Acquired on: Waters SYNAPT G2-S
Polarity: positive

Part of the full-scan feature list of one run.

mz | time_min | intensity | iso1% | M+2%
837.2433 | 0.38 | 8.3e2 | - | -
175.1468 | 0.38 | 2.1e2 | - | -
313.3188 | 0.44 | 2.4e2 | - | -
505.1062 | 0.52 | 2.7e2 | - | -
663.4548 | 0.57 | 1.4e3 | - | -
381.1086 | 0.57 | 4.7e2 | - | -
726.2372 | 0.57 | 4.0e2 | - | -
126.0220 | 0.57 | 2.5e2 | - | -
459.2752 | 0.57 | 2.3e2 | - | -
237.1606 | 0.63 | 3.1e2 | - | -
199.1806 | 0.71 | 5.3e2 | - | -
362.3683 | 0.71 | 4.3e2 | - | -
539.1615 | 0.71 | 3.8e2 | - | -
325.2115 | 0.71 | 3.3e2 | - | -
430.0919 | 0.71 | 2.8e2 | - | -
167.0342 | 0.71 | 2.6e2 | - | -
803.2501 | 0.77 | 1.4e3 | - | -
423.2441 | 0.77 | 2.8e2 | - | -
707.1364 | 0.85 | 7.1e2 | - | -
298.0456 | 0.85 | 4.0e2 | - | -
265.0194 | 0.85 | 2.4e2 | - | -
347.1814 | 0.91 | 7.7e2 | - | -
541.2610 | 0.91 | 3.4e2 | - | -
233.1625 | 0.91 | 3.0e2 | - | -
170.1283 | 0.91 | 2.6e2 | - | -
315.1768 | 0.91 | 2.4e2 | - | -
230.1514 | 0.99 | 4.1e2 | - | -
241.2713 | 0.99 | 3.3e2 | - | -
144.9269 | 0.99 | 2.9e2 | - | -
224.1635 | 0.99 | 2.8e2 | - | -
237.0783 | 0.99 | 2.4e2 | - | -
277.1911 | 0.99 | 2.0e2 | - | -
348.3242 | 1.04 | 7.5e2 | - | -
372.0654 | 1.04 | 2.9e2 | - | -
365.1339 | 1.04 | 2.9e2 | - | -
319.2821 | 1.04 | 2.8e2 | - | -
768.7044 | 1.04 | 2.7e2 | - | -
794.6030 | 2.10 | 1.3e3 | - | -
793.6806 | 2.10 | 1.3e3 | - | -
798.5710 | 2.10 | 1.3e3 | - | -
775.6012 | 2.10 | 1.1e3 | - | -
759.5227 | 2.18 | 1.2e3 | - | -
789.5373 | 2.24 | 1.2e3 | - | -
840.5577 | 2.32 | 1.5e3 | - | -
326.9650 | 2.32 | 1.3e3 | - | -
221.0844 | 2.32 | 1.1e3 | - | -
282.0509 | 2.38 | 1.4e3 | - | -
445.2896 | 2.38 | 1.2e3 | - | -
519.1368 | 2.38 | 1.2e3 | - | -
842.5081 | 2.38 | 1.1e3 | - | -
207.0322 | 2.38 | 1.0e3 | - | -
800.5493 | 2.47 | 1.5e3 | - | -
816.6173 | 2.47 | 1.5e3 | - | -
407.1662 | 2.47 | 1.2e3 | - | -
760.6473 | 2.47 | 1.2e3 | - | -
357.0682 | 2.53 | 1.3e3 | - | -
448.3442 | 2.53 | 1.0e3 | - | -
804.4803 | 2.53 | 9.1e2 | - | -
297.0455 | 2.59 | 1.5e3 | - | -
828.4936 | 2.59 | 1.4e3 | - | -
763.3899 | 2.59 | 1.4e3 | - | -
318.1305 | 2.59 | 1.3e3 | - | -
357.0119 | 2.59 | 1.3e3 | - | -
599.3781 | 2.67 | 1.3e3 | - | -
424.3398 | 2.67 | 1.3e3 | - | -
621.3937 | 2.67 | 1.2e3 | - | -
650.3980 | 2.67 | 1.2e3 | - | -
843.6745 | 2.67 | 1.2e3 | - | -
500.2889 | 2.81 | 1.4e3 | - | -
706.1367 | 2.81 | 1.4e3 | - | -
531.3067 | 2.87 | 1.3e3 | - | -
550.3265 | 2.87 | 1.1e3 | - | -
841.6628 | 2.87 | 1.1e3 | - | -
133.0635 | 2.87 | 9.2e2 | - | -
143.0306 | 2.87 | 9.2e2 | - | -
811.6722 | 2.87 | 7.5e2 | - | -
551.6293 | 2.95 | 7.8e2 | - | -
149.0234 | 3.01 | 1.4e3 | - | -
752.2318 | 3.01 | 1.1e3 | - | -
192.1385 | 3.01 | 6.2e2 | - | -
535.3235 | 3.07 | 9.1e2 | - | -
783.1461 | 3.07 | 7.7e2 | - | -
536.2395 | 3.07 | 7.3e2 | - | -
584.3107 | 3.07 | 7.2e2 | - | -
583.2955 | 3.16 | 1.4e3 | - | -
550.3833 | 3.16 | 1.2e3 | - | -
197.1323 | 3.22 | 8.1e2 | - | -
103.9557 | 3.22 | 7.5e2 | - | -
102.0915 | 3.22 | 6.2e2 | - | -
195.1574 | 3.22 | 5.5e2 | - | -
359.2573 | 3.30 | 1.2e3 | - | -
504.3405 | 3.30 | 1.2e3 | - | -
223.1481 | 3.30 | 1.1e3 | - | -
131.0017 | 3.30 | 1.0e3 | - | -
191.0215 | 3.30 | 1.0e3 | - | -
508.3378 | 3.30 | 9.8e2 | - | -
538.3827 | 3.30 | 8.2e2 | - | -
219.1868 | 3.30 | 6.7e2 | - | -
145.1014 | 3.30 | 6.6e2 | - | -
131.0858 | 3.30 | 6.4e2 | - | -
440.3343 | 3.36 | 1.5e3 | - | -
504.3462 | 3.36 | 1.3e3 | - | -
497.3008 | 3.36 | 1.2e3 | - | -
211.1475 | 3.36 | 1.0e3 | - | -
237.1626 | 3.36 | 9.9e2 | - | -
548.2728 | 3.36 | 9.6e2 | - | -
484.2784 | 3.36 | 9.4e2 | - | -
483.2779 | 3.36 | 8.4e2 | - | -
489.3164 | 3.36 | 6.1e2 | - | -
552.2367 | 3.44 | 1.4e3 | - | -
532.2767 | 3.44 | 1.3e3 | - | -
564.3518 | 3.44 | 1.1e3 | - | -
502.3293 | 3.44 | 1.1e3 | - | -
475.2192 | 3.44 | 7.6e2 | - | -
181.1001 | 3.44 | 7.0e2 | - | -
804.2410 | 3.44 | 5.9e2 | - | -
531.3090 | 3.50 | 1.3e3 | - | -
309.2174 | 3.50 | 1.2e3 | - | -
590.1908 | 3.50 | 9.4e2 | - | -
515.3134 | 3.50 | 9.2e2 | - | -
178.1338 | 3.50 | 7.9e2 | - | -
125.0711 | 3.50 | 6.8e2 | - | -
496.3060 | 3.50 | 6.0e2 | - | -
520.2783 | 3.56 | 1.4e3 | - | -
726.2245 | 3.56 | 1.1e3 | - | -
195.1192 | 3.56 | 8.1e2 | - | -
727.2253 | 3.56 | 8.0e2 | - | -
171.1167 | 3.56 | 7.7e2 | - | -
649.5169 | 3.56 | 7.7e2 | - | -
414.3195 | 3.64 | 1.4e3 | - | -
630.5498 | 3.64 | 1.1e3 | - | -
459.2460 | 3.64 | 9.7e2 | - | -
460.2512 | 3.64 | 8.7e2 | - | -
400.2318 | 3.64 | 6.6e2 | - | -
369.3817 | 3.64 | 5.9e2 | - | -
168.0804 | 3.64 | 5.4e2 | - | -
464.3121 | 3.70 | 1.3e3 | - | -
604.5281 | 3.70 | 1.2e3 | - | -
663.4601 | 3.70 | 8.8e2 | - | -
508.3764 | 3.70 | 8.0e2 | - | -
327.0782 | 3.70 | 5.3e2 | - | -
283.1749 | 3.70 | 5.3e2 | - | -
166.1590 | 3.70 | 5.1e2 | - | -
518.2601 | 3.78 | 6.3e2 | - | -
288.2158 | 3.78 | 5.8e2 | - | -
191.0553 | 3.78 | 4.9e2 | - | -
492.2466 | 3.84 | 1.5e3 | - | -
834.6034 | 3.84 | 9.0e2 | - | -
462.2961 | 3.84 | 8.5e2 | - | -
186.1125 | 3.84 | 6.8e2 | - | -
199.1809 | 3.84 | 6.6e2 | - | -
503.1058 | 3.84 | 6.6e2 | - | -
664.4498 | 3.84 | 6.2e2 | - | -
784.5122 | 3.92 | 1.5e3 | - | -
220.1329 | 3.92 | 1.3e3 | - | -
476.2736 | 3.92 | 1.0e3 | - | -
327.2009 | 3.92 | 8.6e2 | - | -
835.5318 | 3.92 | 8.4e2 | - | -
214.2533 | 3.92 | 6.6e2 | - | -
785.5051 | 3.92 | 5.9e2 | - | -
221.1362 | 3.92 | 4.8e2 | - | -
289.0406 | 3.98 | 1.3e3 | - | -
356.9638 | 3.98 | 1.2e3 | - | -
780.1577 | 3.98 | 9.9e2 | - | -
838.5608 | 3.98 | 9.3e2 | - | -
343.9932 | 3.98 | 6.0e2 | - | -
237.2329 | 3.98 | 5.6e2 | - | -
486.5013 | 4.04 | 1.0e3 | - | -
452.2754 | 4.04 | 1.0e3 | - | -
810.5233 | 4.04 | 8.5e2 | - | -
112.8959 | 4.04 | 8.3e2 | - | -
114.8931 | 4.04 | 6.2e2 | - | -
115.0541 | 4.04 | 6.1e2 | - | -
796.5302 | 4.04 | 5.7e2 | - | -
519.3016 | 4.04 | 5.6e2 | - | -
653.5491 | 4.04 | 4.9e2 | - | -
724.1004 | 4.04 | 4.2e2 | - | -
326.3779 | 4.12 | 1.4e3 | - | -
166.0728 | 4.12 | 1.0e3 | - | -
285.3336 | 4.12 | 8.0e2 | - | -
832.5728 | 4.12 | 6.7e2 | - | -
277.1942 | 4.12 | 6.0e2 | - | -
242.2845 | 4.12 | 5.4e2 | - | -
343.0134 | 4.12 | 5.1e2 | - | -
458.4700 | 4.18 | 1.5e3 | - | -
605.5396 | 4.18 | 5.7e2 | - | -
571.2787 | 4.18 | 5.6e2 | - | -
388.3931 | 4.18 | 4.6e2 | - | -
125.1079 | 4.18 | 4.3e2 | - | -
518.2300 | 4.18 | 4.2e2 | - | -
520.2704 | 4.26 | 1.5e3 | - | -
429.2387 | 4.26 | 1.4e3 | 35 | -
126.0220 | 4.26 | 1.3e3 | - | -
536.2426 | 4.26 | 1.2e3 | - | -
596.2968 | 4.26 | 1.1e3 | - | -
213.1636 | 4.26 | 1.1e3 | - | -
225.1634 | 4.26 | 1.1e3 | - | -
413.2639 | 4.26 | 1.0e3 | - | -
360.2725 | 4.26 | 9.5e2 | - | -
185.1325 | 4.26 | 9.3e2 | - | -
169.1010 | 4.26 | 9.1e2 | - | -
650.1654 | 4.26 | 8.7e2 | - | -
159.1166 | 4.26 | 8.1e2 | - | -
815.7035 | 4.26 | 8.0e2 | - | -
239.1783 | 4.26 | 7.8e2 | - | -
142.0769 | 4.26 | 6.8e2 | - | -
116.1072 | 4.26 | 6.3e2 | - | -
153.0695 | 4.26 | 6.2e2 | - | -
289.1394 | 4.26 | 6.0e2 | - | -
652.1621 | 4.26 | 5.7e2 | - | -
843.6849 | 4.26 | 5.6e2 | - | -
666.1417 | 4.26 | 5.2e2 | - | -
814.5438 | 4.26 | 5.0e2 | - | -
199.1474 | 4.32 | 1.3e3 | - | -
458.4743 | 4.32 | 1.2e3 | - | -
183.1168 | 4.32 | 1.1e3 | - | -
157.1012 | 4.32 | 1.0e3 | - | -
155.0858 | 4.32 | 9.7e2 | - | -
295.2394 | 4.32 | 8.6e2 | - | -
143.0856 | 4.32 | 7.9e2 | - | -
348.3246 | 4.32 | 7.7e2 | - | -
295.2046 | 4.32 | 7.6e2 | - | -
178.0779 | 4.32 | 7.4e2 | - | -
129.0697 | 4.32 | 6.7e2 | - | -
194.1087 | 4.32 | 6.6e2 | - | -
368.4238 | 4.32 | 6.4e2 | - | -
484.2476 | 4.32 | 6.1e2 | - | -
181.1005 | 4.32 | 6.1e2 | - | -
241.1581 | 4.32 | 5.6e2 | - | -
253.1947 | 4.32 | 5.1e2 | - | -
179.0853 | 4.40 | 9.4e2 | - | -
761.5768 | 4.40 | 8.5e2 | - | -
208.0637 | 4.40 | 8.1e2 | - | -
137.3447 | 4.40 | 7.8e2 | - | -
263.1779 | 4.40 | 6.8e2 | - | -
241.1944 | 4.40 | 5.6e2 | - | -
375.3447 | 4.40 | 5.0e2 | - | -
502.2563 | 4.40 | 5.0e2 | - | -
280.0953 | 4.40 | 4.8e2 | - | -
734.5681 | 4.40 | 4.0e2 | - | -
137.0947 | 4.46 | 1.3e3 | - | -
219.0366 | 4.46 | 8.5e2 | - | -
751.2205 | 4.46 | 7.2e2 | - | -
347.1824 | 4.46 | 7.1e2 | - | -
137.1671 | 4.46 | 4.0e2 | - | -
170.1376 | 4.46 | 3.8e2 | - | -
196.9837 | 4.52 | 1.1e3 | - | -
803.2326 | 4.52 | 9.3e2 | 66 | -
137.2957 | 4.52 | 9.2e2 | - | -
227.1804 | 4.52 | 8.9e2 | - | -
181.0096 | 4.52 | 8.9e2 | - | -
137.3328 | 4.52 | 8.0e2 | - | -
664.4546 | 4.52 | 7.9e2 | - | -
135.0663 | 4.52 | 7.5e2 | - | -
137.3247 | 4.52 | 7.2e2 | - | -
727.2307 | 4.52 | 7.0e2 | 68 | -
137.2865 | 4.52 | 6.8e2 | - | -
137.3086 | 4.52 | 5.8e2 | - | -
210.1854 | 4.52 | 5.7e2 | - | -
197.1318 | 4.52 | 5.3e2 | - | -
137.3138 | 4.60 | 5.6e2 | - | -
152.1075 | 4.60 | 4.7e2 | - | -
324.3255 | 4.60 | 4.7e2 | - | -
137.1756 | 4.60 | 3.7e2 | - | -
259.2828 | 4.60 | 3.2e2 | - | -
780.1459 | 4.66 | 1.5e3 | - | -
195.1856 | 4.66 | 8.4e2 | - | -
697.2118 | 4.66 | 4.0e2 | - | -
137.3206 | 4.74 | 8.4e2 | - | -
459.4730 | 4.74 | 8.0e2 | - | -
239.1776 | 4.74 | 4.7e2 | - | -
209.0114 | 4.74 | 3.3e2 | - | -
126.0662 | 4.79 | 1.0e3 | - | -
268.2635 | 4.79 | 9.7e2 | - | -
599.4947 | 4.79 | 6.9e2 | - | -
327.0759 | 4.79 | 6.5e2 | - | -
663.4410 | 4.79 | 5.8e2 | - | -
152.0577 | 4.79 | 5.1e2 | - | -
223.1465 | 4.79 | 5.0e2 | - | -
330.2258 | 4.79 | 4.4e2 | - | -
212.1069 | 4.79 | 4.3e2 | - | -
353.2472 | 4.79 | 4.1e2 | - | -
287.2352 | 4.79 | 3.5e2 | - | -
371.0641 | 4.88 | 1.0e3 | - | -
166.0731 | 4.88 | 9.3e2 | - | -
206.1178 | 4.88 | 8.7e2 | - | -
192.1380 | 4.88 | 7.4e2 | - | -
285.3357 | 4.88 | 5.7e2 | - | -
764.2145 | 4.88 | 5.3e2 | - | -
297.2167 | 4.88 | 4.9e2 | - | -
342.0178 | 4.93 | 7.9e2 | - | -
666.3837 | 4.93 | 7.5e2 | - | -
689.1950 | 4.93 | 6.7e2 | - | -
464.9853 | 4.93 | 5.6e2 | - | -
517.9881 | 4.93 | 5.0e2 | - | -
400.9854 | 4.93 | 4.6e2 | - | -
501.0540 | 4.99 | 1.3e3 | - | -
391.0517 | 4.99 | 1.3e3 | - | -
497.0579 | 4.99 | 1.3e3 | - | -
393.0492 | 4.99 | 1.1e3 | - | -
442.0576 | 4.99 | 9.3e2 | - | -
179.0402 | 4.99 | 8.5e2 | - | -
342.0440 | 4.99 | 8.4e2 | - | -
391.2823 | 4.99 | 8.0e2 | - | -
283.0487 | 4.99 | 7.8e2 | - | -
450.0469 | 4.99 | 6.9e2 | - | -
503.0489 | 4.99 | 6.5e2 | - | -
607.0594 | 4.99 | 5.8e2 | - | -
417.0338 | 4.99 | 5.5e2 | - | -
430.0879 | 4.99 | 5.4e2 | - | -
343.0147 | 4.99 | 4.4e2 | - | -
291.9931 | 4.99 | 4.2e2 | - | -
504.1069 | 4.99 | 3.6e2 | - | -
324.9858 | 4.99 | 3.4e2 | - | -
721.5139 | 5.07 | 5.2e2 | - | -
181.0356 | 5.07 | 3.6e2 | - | -
486.5049 | 5.13 | 8.6e2 | - | -
149.0596 | 5.13 | 4.8e2 | - | -
806.5552 | 5.21 | 7.4e2 | - | -
689.2016 | 5.21 | 6.7e2 | - | -
252.1683 | 5.21 | 4.2e2 | - | -
151.0969 | 5.21 | 3.3e2 | - | -
328.2048 | 5.21 | 2.8e2 | - | -
258.1697 | 5.27 | 1.0e3 | - | -
283.1743 | 5.27 | 6.6e2 | - | -
125.1080 | 5.27 | 5.8e2 | - | -
415.1012 | 5.27 | 4.1e2 | - | -
597.3010 | 5.27 | 3.9e2 | - | -
838.2350 | 5.27 | 3.7e2 | - | -
127.0724 | 5.27 | 2.4e2 | - | -
705.1293 | 5.35 | 1.3e3 | 60 | 55
218.9892 | 5.35 | 1.2e3 | - | -
780.1419 | 5.35 | 1.1e3 | - | -
268.2624 | 5.35 | 1.0e3 | - | -
779.1396 | 5.35 | 7.8e2 | - | -
203.0149 | 5.35 | 6.4e2 | - | -
101.0598 | 5.35 | 5.8e2 | - | -
459.4740 | 5.35 | 5.4e2 | - | -
820.7403 | 5.35 | 5.2e2 | - | -
102.0916 | 5.35 | 4.6e2 | - | -
175.0020 | 5.41 | 1.4e3 | - | -
114.8932 | 5.41 | 1.2e3 | - | -
160.1333 | 5.41 | 1.1e3 | - | -
309.2133 | 5.41 | 6.7e2 | - | -
194.1175 | 5.41 | 6.5e2 | - | -
199.1812 | 5.41 | 4.6e2 | - | -
399.2491 | 5.41 | 4.3e2 | - | -
120.0806 | 5.41 | 4.2e2 | - | -
549.4843 | 5.41 | 3.9e2 | - | -
585.3263 | 5.41 | 3.9e2 | - | -
335.0746 | 5.41 | 3.5e2 | - | -
365.1558 | 5.47 | 1.1e3 | - | -
251.0463 | 5.47 | 7.4e2 | - | -
322.2116 | 5.47 | 6.5e2 | - | -
188.0375 | 5.47 | 6.5e2 | - | -
228.1017 | 5.47 | 4.8e2 | - | -
242.2837 | 5.47 | 4.6e2 | - | -
280.0962 | 5.47 | 4.4e2 | - | -
710.2039 | 5.47 | 4.2e2 | - | -
824.7636 | 5.47 | 3.7e2 | - | -
564.3580 | 5.47 | 3.4e2 | - | -
601.3406 | 5.47 | 3.2e2 | - | -
838.7721 | 5.47 | 2.8e2 | - | -
310.2009 | 5.55 | 1.3e3 | 28 | -
273.1673 | 5.55 | 1.2e3 | - | -
331.2086 | 5.55 | 9.1e2 | - | -
305.1067 | 5.55 | 7.1e2 | - | -
124.0870 | 5.55 | 6.2e2 | - | -
139.1232 | 5.55 | 5.8e2 | - | -
629.3106 | 5.55 | 3.9e2 | - | -
315.1766 | 5.55 | 3.7e2 | - | -
263.1380 | 5.55 | 3.5e2 | - | -
308.1853 | 5.61 | 1.5e3 | 26 | -
781.1482 | 5.61 | 1.1e3 | 46 | -
761.5887 | 5.61 | 6.5e2 | - | -
195.1568 | 5.61 | 6.3e2 | - | -
368.4258 | 5.61 | 4.5e2 | - | -
225.1954 | 5.61 | 3.5e2 | - | -
153.0911 | 5.61 | 2.9e2 | - | -
304.1746 | 5.61 | 2.8e2 | - | -
304.2114 | 5.69 | 1.4e3 | - | -
439.3417 | 5.69 | 1.3e3 | - | -
707.1325 | 5.69 | 7.3e2 | - | -
343.9909 | 5.69 | 6.6e2 | - | -
218.1081 | 5.69 | 5.7e2 | - | -
837.2241 | 5.69 | 5.4e2 | - | -
640.2914 | 5.69 | 5.2e2 | - | -
821.7395 | 5.69 | 5.0e2 | - | -
413.2657 | 5.69 | 4.5e2 | - | -
170.1289 | 5.69 | 4.1e2 | - | -
726.2284 | 5.74 | 8.1e2 | 45 | -
526.3058 | 5.74 | 7.5e2 | - | -
804.2406 | 5.74 | 6.1e2 | - | -
447.2488 | 5.74 | 5.8e2 | - | -
622.2985 | 5.74 | 4.6e2 | - | -
429.2444 | 5.74 | 4.5e2 | - | -
648.3226 | 5.74 | 4.5e2 | - | -
823.7570 | 5.74 | 4.2e2 | - | -
142.0346 | 5.74 | 3.5e2 | - | -
538.2837 | 5.74 | 3.4e2 | - | -
